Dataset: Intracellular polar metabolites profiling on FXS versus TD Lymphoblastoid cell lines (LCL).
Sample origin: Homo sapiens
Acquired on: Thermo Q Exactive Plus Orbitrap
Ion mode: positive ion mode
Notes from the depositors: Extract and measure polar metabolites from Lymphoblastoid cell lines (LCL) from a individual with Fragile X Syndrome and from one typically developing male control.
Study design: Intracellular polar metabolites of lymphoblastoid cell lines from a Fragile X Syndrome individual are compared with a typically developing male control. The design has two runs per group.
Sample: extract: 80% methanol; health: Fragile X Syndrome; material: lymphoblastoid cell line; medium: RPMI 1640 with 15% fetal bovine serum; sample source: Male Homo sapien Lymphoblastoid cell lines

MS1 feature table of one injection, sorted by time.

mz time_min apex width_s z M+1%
309.227 0.77 3.8e4 6 - -
212.106 0.77 3.4e4 12 - -
628.499 0.77 3.3e4 30 - -
221.074 0.77 3.0e4 10 - -
295.227 0.77 2.8e4 23 - -
104.118 0.82 1.8e5 10 - -
230.175 0.82 3.4e4 7 - -
262.143 0.82 2.6e4 12 - -
104.097 0.87 1.4e5 9 - -
163.087 0.87 3.9e4 22 - -
106.053 0.87 3.7e4 49 - -
108.058 0.87 3.5e4 54 - -
527.434 0.87 3.2e4 13 - -
158.081 0.87 3.0e4 6 - -
93.070 0.87 2.5e4 12 - -
237.185 0.90 3.7e4 13 - -
432.280 0.90 3.4e4 29 - -
105.074 0.90 3.3e4 35 - -
209.154 0.90 3.3e4 7 - -
138.128 0.90 2.4e4 9 - -
144.988 0.92 3.8e4 12 - -
284.961 0.92 3.3e4 12 - -
89.060 0.92 3.1e4 16 - -
99.092 0.94 3.7e5 9 - -
71.074 0.94 3.7e5 9 - -
191.150 0.94 7.5e4 6 - -
160.901 0.94 6.0e4 13 - -
116.144 0.94 4.8e4 96 - -
204.051 0.94 4.3e4 7 - -
132.081 0.94 4.3e4 44 - -
223.154 0.94 4.2e4 29 - -
203.121 0.94 3.5e4 29 - -
133.086 0.94 3.4e4 7 - -
571.461 0.94 3.4e4 10 - -
234.149 0.94 3.2e4 10 - -
349.183 0.94 3.1e4 10 - -
179.118 0.94 3.0e4 20 - -
150.055 0.94 3.0e4 16 - -
204.066 0.97 6.7e4 23 - -
365.157 0.97 4.1e4 10 - -
192.102 0.97 3.8e4 52 - -
195.113 0.97 3.7e4 19 - -
209.138 0.97 3.6e4 20 - -
141.113 0.97 3.6e4 42 - -
264.196 0.97 3.5e4 7 - -
200.165 0.97 3.4e4 17 - -
340.321 0.97 3.3e4 30 - -
173.129 0.97 2.9e4 13 - -
644.494 0.97 2.5e4 13 - -
163.133 0.97 2.4e4 19 - -
146.060 0.99 4.4e4 12 - -
235.913 1.02 8.3e4 13 - -
416.373 1.02 4.7e4 44 - -
212.033 1.04 4.7e4 55 - -
850.782 1.04 3.7e4 26 - -
117.066 1.07 2.7e4 12 - -
119.086 1.09 8.5e4 13 - -
213.123 1.11 3.7e4 36 - -
262.144 1.11 2.9e4 7 - -
237.180 1.14 3.8e4 12 - -
165.139 1.14 3.1e4 16 - -
195.138 1.14 3.0e4 32 - -
702.535 1.14 2.9e4 25 - -
104.111 1.16 2.5e5 12 - -
103.955 1.16 2.2e5 12 - -
104.117 1.16 1.3e5 10 - -
105.954 1.16 9.8e4 12 - -
234.918 1.16 5.4e4 42 - -
86.105 1.16 4.9e4 38 - -
104.142 1.16 4.4e4 6 - -
186.149 1.16 3.8e4 55 - -
112.040 1.16 3.7e4 49 - -
86.101 1.16 3.6e4 17 - -
206.147 1.16 3.5e4 26 - -
87.056 1.16 3.4e4 46 - -
140.071 1.16 3.3e4 68 - -
321.131 1.16 3.1e4 10 - -
203.183 1.16 3.1e4 16 - -
199.170 1.16 2.9e4 14 - -
160.076 1.16 2.9e4 12 - -
245.136 1.16 2.7e4 9 - -
131.165 1.16 2.5e4 10 - -
115.095 1.19 4.1e4 62 - -
286.958 1.19 3.7e4 41 - -
121.076 1.19 3.4e4 9 - -
217.159 1.19 3.4e4 20 - -
264.195 1.19 3.0e4 17 - -
168.066 1.19 2.8e4 13 - -
122.081 1.21 4.4e4 52 - -
161.132 1.21 2.9e4 16 - -
166.975 1.21 2.8e4 9 - -
483.408 1.21 2.6e4 12 - -
327.381 1.21 2.6e4 12 - -
416.373 1.23 4.1e4 36 - -
94.046 1.23 3.4e4 15 - -
223.180 1.23 2.9e4 12 - -
290.269 1.23 2.9e4 7 - -
242.175 1.23 2.8e4 14 - -
206.117 1.23 2.6e4 13 - -
150.055 1.23 2.6e4 12 - -
220.169 1.23 2.6e4 16 - -
167.107 1.26 5.4e4 94 - -
822.753 1.26 3.5e4 32 - -
70.066 1.26 3.1e4 13 - -
135.117 1.26 2.3e4 7 - -
119.086 1.28 8.3e4 10 - -
186.185 1.28 3.3e4 17 - -
235.080 1.28 3.3e4 17 - -
96.064 1.31 3.3e4 26 - -
139.112 1.33 3.3e4 25 - -
349.183 1.36 3.0e4 15 - -
104.118 1.40 1.1e5 12 - -
140.126 1.40 4.5e4 25 - -
126.103 1.40 4.4e4 51 - -
87.068 1.40 4.3e4 12 - -
198.112 1.40 3.5e4 39 - -
297.242 1.40 3.4e4 23 - -
132.066 1.40 3.3e4 33 - -
105.074 1.40 2.9e4 16 - -
214.180 1.40 2.8e4 16 - -
154.097 1.40 2.5e4 16 - -
105.104 1.43 2.2e5 35 - -
140.068 1.43 1.1e5 9 - -
126.128 1.43 1.0e5 9 - -
191.175 1.43 5.0e4 22 - -
230.175 1.43 4.7e4 48 - -
204.051 1.43 4.6e4 39 - -
190.159 1.43 3.4e4 17 - -
184.170 1.43 3.1e4 17 - -
162.112 1.43 3.0e4 19 - -
155.081 1.43 2.9e4 12 - -
146.118 1.45 3.8e5 12 - -
71.074 1.45 3.5e5 13 - -
129.139 1.45 3.1e5 35 - -
182.085 1.45 1.9e5 7 - -
188.164 1.45 1.2e5 9 - -
220.040 1.45 1.1e5 17 - -
148.133 1.45 8.6e4 10 - -
174.149 1.45 8.2e4 29 - -
384.347 1.45 5.3e4 13 - -
221.034 1.45 5.0e4 28 - -
215.125 1.45 5.0e4 22 - -
202.144 1.45 4.5e4 33 - -
102.095 1.45 4.1e4 19 - -
237.180 1.45 4.0e4 25 - -
138.128 1.45 3.9e4 22 - -
170.065 1.45 3.8e4 16 - -
160.116 1.45 3.8e4 28 - -
159.157 1.45 3.7e4 48 - -
141.066 1.45 3.6e4 44 - -
188.107 1.45 3.6e4 36 - -
140.071 1.45 3.5e4 25 - -
149.107 1.45 3.5e4 17 - -
168.102 1.45 3.3e4 38 - -
203.223 1.45 3.0e4 28 - -
173.128 1.45 2.6e4 10 - -
210.196 1.48 7.7e4 52 - -
161.111 1.48 4.1e4 44 - -
167.154 1.48 4.1e4 25 - -
154.134 1.48 4.0e4 12 - -
206.117 1.48 3.9e4 13 - -
198.128 1.48 3.9e4 42 - -
261.121 1.48 3.7e4 54 - -
257.149 1.48 3.7e4 41 - -
188.128 1.48 3.1e4 12 - -
380.336 1.48 2.6e4 16 - -
288.253 1.50 4.6e4 36 - -
201.164 1.50 3.8e4 35 - -
133.086 1.50 3.5e4 35 - -
141.051 1.50 3.1e4 20 - -
876.799 1.50 2.5e4 10 - -
377.229 1.50 2.4e4 12 - -
119.086 1.52 1.1e5 17 - -
368.352 1.52 8.2e4 15 - -
244.190 1.52 4.7e4 15 - -
222.189 1.52 4.6e4 30 - -
332.331 1.52 4.4e4 23 - -
141.091 1.52 2.6e4 19 - -
212.164 1.55 4.1e4 36 - -
178.086 1.55 3.7e4 39 - -
369.428 1.55 3.6e4 12 - -
203.062 1.55 3.3e4 33 - -
93.070 1.55 2.9e4 17 - -
211.144 1.55 2.6e4 10 - -
172.146 1.57 3.3e4 45 - -
197.128 1.57 3.2e4 7 - -
107.086 1.57 3.1e4 12 - -
132.121 1.60 5.9e4 39 - -
173.165 1.60 5.1e4 65 - -
166.064 1.60 2.4e4 13 - -
256.059 1.60 2.2e4 10 - -
104.104 1.62 2.0e5 23 - -
105.113 1.62 1.3e5 38 - -
87.094 1.62 8.5e4 29 - -
233.078 1.62 7.8e4 30 - -
139.050 1.62 7.1e4 35 - -
104.142 1.62 6.1e4 17 - -
104.073 1.62 5.9e4 15 - -
108.058 1.62 4.0e4 12 - -
213.123 1.62 3.9e4 15 - -
200.201 1.62 3.9e4 32 - -
154.086 1.62 3.7e4 15 - -
432.280 1.62 3.2e4 22 - -
188.107 1.62 3.2e4 15 - -
206.147 1.65 3.6e4 20 - -
242.175 1.65 3.5e4 15 - -
182.190 1.67 3.3e5 36 - -
168.946 1.67 6.7e4 30 - -
172.097 1.67 5.2e4 48 - -
584.473 1.67 5.0e4 52 - -
214.253 1.67 3.8e4 33 - -
327.381 1.67 3.8e4 9 - -
152.082 1.67 3.5e4 28 - -
169.122 1.67 3.3e4 12 - -
89.060 1.67 3.3e4 22 - -
202.107 1.67 2.8e4 10 - -
220.169 1.67 2.8e4 12 - -
156.991 1.69 2.8e5 6 - -
149.074 1.69 2.1e5 20 - -
203.121 1.69 1.3e5 7 - -
177.106 1.69 5.7e4 30 - -
253.179 1.69 4.9e4 100 - -
309.227 1.69 4.2e4 49 - -
163.133 1.69 4.1e4 20 - -
135.117 1.69 3.8e4 17 - -
223.180 1.69 3.7e4 13 - -
144.066 1.69 3.3e4 9 - -
279.101 1.69 3.2e4 29 - -
132.081 1.72 3.5e4 26 - -
104.111 1.74 2.8e5 16 - -
104.120 1.74 7.9e4 9 - -
143.154 1.74 3.7e4 10 - -
112.040 1.74 3.7e4 6 - -
409.183 1.74 3.5e4 7 - -
342.336 1.77 4.0e5 9 1 23
179.126 1.77 1.3e5 45 - -
370.367 1.77 1.2e5 13 - -
86.094 1.77 1.1e5 17 - -
356.316 1.77 9.8e4 14 - -
104.119 1.77 7.3e4 23 - -
188.128 1.77 4.6e4 15 - -
183.194 1.77 4.3e4 45 - -
848.768 1.79 4.3e4 10 - -
222.116 1.82 8.3e4 10 - -
208.100 1.82 5.5e4 22 - -
850.783 1.82 5.1e4 36 - -
577.519 1.84 1.9e5 9 1 40
814.559 1.84 1.2e5 9 1 53
339.289 1.84 1.1e5 7 - -
603.534 1.84 1.1e5 6 - -
605.550 1.84 9.5e4 9 - -
838.558 1.86 3.8e5 10 1 52
836.544 1.86 3.4e5 9 1 56
629.550 1.86 2.2e5 9 1 47
625.519 1.86 1.7e5 10 1 47
887.563 1.86 1.6e5 7 1 44
487.297 1.86 1.4e5 9 - -
902.575 1.86 1.2e5 9 - -
788.544 1.86 1.2e5 9 1 52
812.544 1.86 1.2e5 7 1 56
653.550 1.86 1.1e5 7 - -
829.582 1.86 1.0e5 6 - -
776.231 1.86 1.0e5 6 - -
762.527 1.86 9.7e4 7 - -
850.249 1.86 9.2e4 7 1 81
930.605 1.86 8.7e4 6 - -
219.174 1.89 3.7e5 9 - -
698.498 1.89 3.4e5 9 1 51
774.542 1.89 1.9e5 10 1 49
654.332 1.89 1.6e5 7 - -
702.212 1.89 1.4e5 9 - -
647.458 1.89 1.3e5 7 - -
73.717 1.89 1.3e5 6 - -
540.534 1.89 9.7e4 6 - -
75.608 1.89 8.2e4 6 - -
531.407 1.89 7.0e4 6 - -
724.527 1.91 4.0e5 14 1 48
766.536 1.91 3.7e5 13 1 54
794.567 1.91 3.4e5 17 1 55
776.556 1.91 2.9e5 16 1 53
84.509 1.91 2.3e5 6 - -
628.194 1.91 1.5e5 7 - -
764.522 1.91 1.5e5 10 - -
554.176 1.91 1.3e5 9 - -
447.347 1.91 1.1e5 7 - -
804.552 1.91 1.1e5 6 - -
648.628 1.91 9.0e4 9 - -
466.175 1.94 4.0e5 10 - -
360.274 1.94 3.0e5 9 - -
610.184 1.94 2.9e5 13 1 58
536.165 1.94 1.9e5 11 1 42
778.573 1.94 1.6e5 13 1 57
449.148 1.94 1.5e5 7 - -
436.342 1.94 1.4e5 7 - -
740.521 1.94 1.4e5 9 - -
532.439 1.94 1.0e5 6 - -
820.583 1.94 9.6e4 7 - -
858.599 1.94 7.7e4 6 - -
226.180 1.96 4.0e5 11 - -
768.589 1.96 3.8e5 19 - -
796.584 1.96 2.9e5 14 - -
752.558 1.96 2.3e5 20 1 61
369.351 1.96 2.0e5 17 - -
391.243 1.96 1.9e5 9 - -
818.604 1.96 1.9e5 16 1 51
349.233 1.96 1.6e5 7 - -
332.243 1.96 1.5e5 9 - -
422.320 1.96 1.4e5 10 - -
309.206 1.98 4.2e5 13 - -
704.523 1.98 4.0e5 16 - -
780.553 1.98 3.5e5 14 1 41
356.279 1.98 3.5e5 9 - -
792.590 1.98 2.9e5 14 1 58
330.227 1.98 2.4e5 10 - -
775.603 1.98 2.4e5 24 - -
766.573 1.98 2.3e5 16 1 50
81.394 1.98 2.2e5 16 - -
721.557 1.98 2.0e5 20 - -
745.556 1.98 2.0e5 23 - -
394.352 1.98 2.0e5 10 - -
372.274 1.98 1.9e5 11 - -
488.358 1.98 1.9e5 7 - -
249.185 1.98 1.9e5 10 - -
378.212 1.98 1.8e5 13 - -
358.258 1.98 1.8e5 7 - -
301.164 1.98 1.8e5 19 - -
271.226 1.98 1.8e5 20 - -
815.633 1.98 1.6e5 30 - -
754.536 1.98 1.6e5 11 - -
133.101 1.98 1.5e5 10 - -
685.203 1.98 1.3e5 9 - -
84.285 1.98 1.1e5 10 - -
90.066 1.98 1.0e5 7 - -
770.601 1.98 8.3e4 7 - -
84.509 2.01 4.2e5 11 - -
772.584 2.01 4.2e5 23 1 67
285.205 2.01 4.0e5 6 - -
293.190 2.01 3.0e5 9 - -
458.234 2.01 2.6e5 11 - -
716.558 2.01 1.7e5 11 - -
820.620 2.01 1.7e5 13 - -
275.164 2.01 1.7e5 9 - -
380.337 2.01 1.6e5 7 - -
728.521 2.01 1.5e5 10 - -
352.321 2.01 1.3e5 7 - -
81.506 2.01 1.0e5 13 - -
430.203 2.03 4.1e5 10 - -
718.537 2.03 3.8e5 17 1 43
369.169 2.03 3.3e5 9 - -
400.305 2.03 3.1e5 10 - -
449.348 2.03 2.8e5 14 - -
434.275 2.03 2.6e5 10 - -
444.331 2.03 2.6e5 10 - -
678.506 2.03 2.4e5 13 - -
360.238 2.03 2.4e5 17 - -
360.311 2.03 2.2e5 9 - -
402.248 2.03 2.1e5 11 - -
448.290 2.03 2.1e5 16 - -
255.122 2.03 2.1e5 6 - -
147.065 2.03 1.8e5 6 - -
137.096 2.03 1.7e5 20 - -
684.202 2.03 1.7e5 20 - -
87.399 2.03 1.6e5 11 - -
372.237 2.03 1.5e5 20 - -
334.186 2.03 1.5e5 10 - -
369.227 2.03 1.5e5 9 - -
307.190 2.03 1.4e5 11 - -
247.169 2.03 1.4e5 7 - -
286.201 2.03 1.2e5 9 - -
237.185 2.03 1.1e5 10 - -
314.269 2.03 9.3e4 9 - -
744.553 2.05 3.7e5 20 - -
281.174 2.05 3.7e5 13 - -
316.211 2.05 3.7e5 11 - -
265.180 2.05 3.6e5 10 - -
91.055 2.05 3.5e5 11 - -
814.629 2.05 3.4e5 29 - -
135.081 2.05 3.4e5 14 - -
237.112 2.05 3.4e5 10 - -
269.174 2.05 3.2e5 14 - -
281.102 2.05 3.0e5 9 - -
383.243 2.05 2.8e5 9 - -
395.242 2.05 2.7e5 11 - -
167.107 2.05 2.7e5 23 - -
299.185 2.05 2.7e5 11 - -
418.279 2.05 2.7e5 10 - -
346.222 2.05 2.7e5 17 - -
119.049 2.05 2.6e5 11 - -
253.179 2.05 2.6e5 9 - -
401.253 2.05 2.5e5 9 - -
209.117 2.05 2.5e5 11 - -
505.411 2.05 2.5e5 10 - -
371.243 2.05 2.3e5 7 - -
675.543 2.05 2.2e5 11 - -
744.589 2.05 2.1e5 17 - -
358.222 2.05 2.1e5 16 - -
400.232 2.05 2.1e5 7 - -
209.154 2.05 2.0e5 17 - -
314.196 2.05 2.0e5 13 - -
271.190 2.05 2.0e5 9 - -
